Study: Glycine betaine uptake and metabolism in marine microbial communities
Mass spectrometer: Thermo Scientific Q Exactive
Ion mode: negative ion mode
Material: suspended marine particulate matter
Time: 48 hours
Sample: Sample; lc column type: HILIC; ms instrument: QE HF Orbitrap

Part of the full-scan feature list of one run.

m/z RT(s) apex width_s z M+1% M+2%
60.9567 356 3.2e5 22 - - -
79.9562 356 2.3e5 24 - - -
96.0080 357 1.4e5 20 - - -
99.9248 358 1.4e5 35 - - -
61.0268 359 2.3e5 7 - - -
339.0509 360 1.5e5 10 - - -
92.0495 360 1.1e5 10 - - -
134.9724 361 1.0e5 5 - - -
68.0130 362 2.5e5 9 - - -
129.0912 362 1.5e5 37 - - -
95.0240 362 1.0e5 10 - - -
87.0077 362 9.7e4 11 - - -
243.0625 363 1.2e5 17 - - -
103.9979 365 2.3e5 12 - - -
237.1246 366 5.1e5 114 - - -
560.8767 366 1.1e5 11 - - -
184.0069 367 1.2e5 21 - - -
280.2648 367 1.1e5 13 - - -
76.9689 368 1.4e5 19 - - -
80.9157 371 1.0e5 5 - - -
164.0347 372 2.2e5 39 - - -
61.0270 373 2.9e5 35 - - -
105.9349 373 1.2e5 27 - - -
139.0584 374 4.9e5 23 - - -
117.0184 374 1.0e5 4 - - -
239.1403 376 1.6e5 84 - - -
65.0134 377 5.6e5 5 - - -
92.0243 377 3.4e5 6 - - -
99.0189 377 2.0e5 13 - - -
111.0554 378 3.2e5 11 - - -
138.0665 378 2.2e5 9 - - -
110.0349 378 2.1e5 11 - - -
63.9995 378 1.7e5 38 - - -
114.9352 378 5.4e5 7 - - -
293.1764 378 3.6e5 96 - - -
96.0080 379 1.1e5 10 - - -
560.8769 379 8.4e4 8 - - -
154.0867 381 1.2e5 52 - - -
105.0448 382 6.0e5 5 - - -
171.0670 382 5.7e5 6 - - -
131.0355 382 5.6e5 7 - - -
157.0513 382 5.0e5 6 - - -
148.0509 382 5.0e5 6 - - -
136.0507 382 4.4e5 10 - - -
118.0401 382 4.3e5 7 - - -
123.0555 382 4.2e5 5 - - -
133.0511 382 4.2e5 7 - - -
186.0782 382 3.9e5 12 - - -
163.0618 382 3.9e5 6 - - -
159.0670 382 3.9e5 4 - - -
134.0352 382 3.7e5 12 - - -
177.0777 382 3.2e5 6 - - -
147.0668 382 2.9e5 7 - - -
162.0667 382 2.5e5 5 - - -
122.0350 382 2.3e5 8 - - -
124.0508 382 1.8e5 12 - - -
96.0557 382 1.2e5 13 - - -
100.0394 382 9.0e4 8 - - -
89.0233 383 4.7e5 40 - - -
219.0442 383 1.6e5 34 - - -
216.0253 384 1.6e5 15 - - -
60.9737 384 1.5e5 13 - - -
281.9978 384 1.3e5 14 - - -
146.0239 384 1.1e5 25 - - -
61.0061 385 1.5e5 6 - - -
60.9666 386 2.9e5 38 - - -
60.9800 386 2.7e5 14 - - -
61.0098 386 1.6e5 11 - - -
285.0165 386 1.3e5 31 - - -
138.0188 387 9.8e4 9 - - -
166.9568 388 1.3e5 15 - - -
228.0281 389 1.9e5 23 - - -
112.9982 389 1.3e5 51 - - -
92.0495 389 1.1e5 16 - - -
336.3280 392 9.9e4 6 - - -
65.0134 393 6.1e5 8 - - -
145.0511 393 6.1e5 7 - - -
134.0351 393 5.1e5 5 - - -
92.0243 393 4.4e5 11 - - -
105.0448 393 4.0e5 5 - - -
186.0782 393 3.4e5 5 - - -
133.0511 393 2.8e5 7 - - -
124.0506 393 2.4e5 10 - - -
173.0826 393 2.2e5 12 - - -
95.0240 393 2.1e5 21 - - -
63.9995 393 1.3e5 11 - - -
61.0041 394 2.4e5 19 - - -
114.9352 396 5.7e5 21 - - -
135.9442 396 3.9e5 73 - - -
61.0270 396 2.7e5 33 - - -
76.9688 396 1.6e5 26 - - -
184.0068 396 1.1e5 14 - - -
114.0186 398 9.1e4 15 - - -
115.0754 400 3.1e5 162 - - -
100.0394 400 7.7e4 12 - - -
166.9569 401 1.5e5 66 - - -
156.9425 401 8.4e4 10 - - -
60.9672 403 2.8e5 15 - - -
135.0303 403 1.1e5 19 - - -
162.9594 404 5.1e5 51 - - -
400.8684 405 1.6e5 32 - - -
227.2016 405 1.6e5 62 - - -
188.9390 406 3.8e5 39 - - -
60.9771 406 2.0e5 13 - - -
228.0273 406 1.7e5 6 - - -
76.9689 406 1.7e5 40 - - -
268.9247 406 9.3e4 6 - - -
138.0188 407 9.1e4 6 - - -
82.0399 408 5.8e5 4 - - -
186.0780 408 3.1e5 5 - - -
95.0240 408 8.6e4 9 - - -
129.0912 410 1.4e5 76 - - -
123.9011 411 2.3e5 95 - - -
60.9666 411 2.2e5 14 - - -
61.0106 411 1.5e5 9 - - -
194.9055 411 1.2e5 24 - - -
146.9652 412 1.3e5 25 - - -
334.8968 413 2.0e5 39 - - -
222.9149 413 1.7e5 24 - - -
118.0401 413 1.4e5 11 - - -
294.9041 414 3.0e5 31 - - -
171.1022 414 1.1e5 6 - - -
228.0234 415 1.9e5 27 - - -
164.0711 415 1.9e5 17 - - -
63.9995 415 1.4e5 17 - - -
156.9425 415 1.4e5 6 - - -
102.0550 415 1.0e5 24 - - -
228.9319 416 5.8e5 38 - - -
206.0469 417 1.0e5 8 - - -
141.0006 417 9.3e4 20 - - -
74.9927 418 1.3e5 14 - - -
82.0399 419 5.1e5 12 - - -
120.0558 419 3.4e5 6 - - -
150.0665 419 3.0e5 6 - - -
186.0782 419 2.6e5 3 - - -
189.0775 419 1.7e5 7 - - -
124.0507 419 1.5e5 6 - - -
121.0397 419 1.0e5 7 - - -
145.0512 420 6.1e5 7 - - -
91.0291 420 5.9e5 7 - - -
92.0243 420 5.0e5 5 - - -
121.0510 420 4.8e5 4 - - -
105.0448 420 3.9e5 4 - - -
136.0507 420 3.5e5 6 - - -
133.0511 420 3.3e5 7 - - -
68.0131 420 3.3e5 7 - - -
134.0352 420 3.2e5 5 - - -
163.0619 420 3.1e5 6 - - -
131.0354 420 2.9e5 4 - - -
130.0402 420 2.8e5 7 - - -
81.0447 420 2.8e5 12 - - -
148.0508 420 2.7e5 13 - - -
86.0236 420 2.7e5 7 - - -
118.0401 420 2.6e5 5 - - -
110.0349 420 2.6e5 9 - - -
157.0512 420 2.4e5 6 - - -
122.0350 420 2.2e5 6 - - -
111.0554 420 2.1e5 19 - - -
147.0668 420 2.0e5 7 - - -
107.0241 420 1.8e5 7 - - -
175.0619 420 1.8e5 8 - - -
111.0190 420 1.6e5 13 - - -
92.0495 420 1.2e5 7 - - -
87.0076 420 9.3e4 9 - - -
61.0170 421 5.3e5 6 - - -
60.9671 421 4.5e5 7 - - -
60.9790 421 2.5e5 23 - - -
61.0048 421 2.2e5 27 - - -
227.2016 424 1.1e5 9 - - -
115.0390 425 1.1e5 12 - - -
193.0503 426 1.9e5 122 - - -
89.0233 426 1.4e5 13 - - -
154.0867 426 9.3e4 14 - - -
116.9335 427 2.6e5 24 - - -
61.0089 427 1.5e5 4 - - -
180.9576 427 1.4e5 41 - - -
99.9248 427 1.2e5 10 - - -
184.0068 427 1.1e5 4 - - -
194.9055 428 1.4e5 32 - - -
61.0271 428 3.0e5 21 - - -
228.0253 428 1.8e5 26 - - -
146.9653 429 1.4e5 9 - - -
126.9971 431 5.2e5 8 - - -
560.8770 431 1.2e5 10 - - -
96.0081 431 1.1e5 15 - - -
92.0495 431 8.7e4 7 - - -
112.9846 432 1.2e5 21 - - -
121.0285 433 3.6e5 62 - - -
130.0402 433 2.2e5 26 - - -
115.0027 433 7.7e4 7 - - -
131.0354 435 1.9e5 12 - - -
186.9655 435 1.8e5 32 - - -
125.9939 435 1.4e5 28 - - -
227.2015 435 1.3e5 5 - - -
126.9971 436 6.1e5 6 - - -
158.0076 437 3.2e5 25 - - -
184.0071 437 9.9e4 10 - - -
60.9737 438 1.8e5 12 - - -
102.0550 438 9.1e4 14 - - -
165.0187 440 3.4e5 69 - - -
